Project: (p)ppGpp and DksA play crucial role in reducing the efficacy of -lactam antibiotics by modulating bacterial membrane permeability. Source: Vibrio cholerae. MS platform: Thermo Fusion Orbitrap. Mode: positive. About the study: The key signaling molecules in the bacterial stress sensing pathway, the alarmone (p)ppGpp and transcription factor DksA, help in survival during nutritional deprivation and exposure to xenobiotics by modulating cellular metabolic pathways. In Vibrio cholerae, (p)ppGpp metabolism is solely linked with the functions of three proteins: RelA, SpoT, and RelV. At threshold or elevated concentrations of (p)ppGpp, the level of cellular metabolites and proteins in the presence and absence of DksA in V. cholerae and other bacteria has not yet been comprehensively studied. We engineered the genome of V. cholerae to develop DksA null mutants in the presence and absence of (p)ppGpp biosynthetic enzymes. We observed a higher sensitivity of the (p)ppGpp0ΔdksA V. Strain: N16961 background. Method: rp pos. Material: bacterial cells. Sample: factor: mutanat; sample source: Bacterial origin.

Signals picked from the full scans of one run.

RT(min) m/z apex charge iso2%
0.10 165.0910 3.6e4 - -
0.13 243.1955 5.2e3 - -
0.19 181.0849 4.0e3 - -
0.19 221.1173 3.1e3 - -
0.22 115.0389 7.0e3 - -
0.25 272.2302 6.3e3 - -
0.25 217.1072 5.8e3 - -
0.25 225.1486 4.9e3 - -
0.25 177.1274 4.7e3 - -
0.25 153.0543 4.1e3 - -
0.31 191.1795 5.5e3 - -
0.31 100.0394 4.7e3 - -
0.31 179.1794 4.0e3 - -
0.31 477.1464 3.9e3 - -
0.34 165.0910 3.9e4 1 -
0.34 189.1122 4.2e3 - -
0.34 234.9517 3.5e3 - -
0.37 280.0967 4.4e3 - -
0.37 257.2112 4.2e3 - -
0.37 145.0860 3.9e3 - -
0.40 129.0547 8.0e3 - -
0.40 189.9923 4.7e3 - -
0.40 95.0493 3.9e3 - -
0.40 95.0605 3.4e3 - -
0.43 286.2823 6.3e3 - -
0.46 237.1851 7.4e3 - -
0.46 431.0682 4.9e3 - -
0.49 136.1202 4.8e3 - -
0.52 161.0122 3.3e4 - -
0.55 149.0116 4.0e4 - -
0.55 166.9864 2.6e4 - -
0.55 176.9706 2.4e4 - -
0.55 143.9969 1.8e4 - -
0.57 130.0863 3.4e4 - -
0.60 301.1411 4.1e4 - -
0.60 185.1148 4.0e4 - -
0.60 441.2976 3.9e4 - -
0.60 225.1826 3.0e4 - -
0.60 193.1204 2.1e4 - -
0.60 183.1013 1.3e4 - -
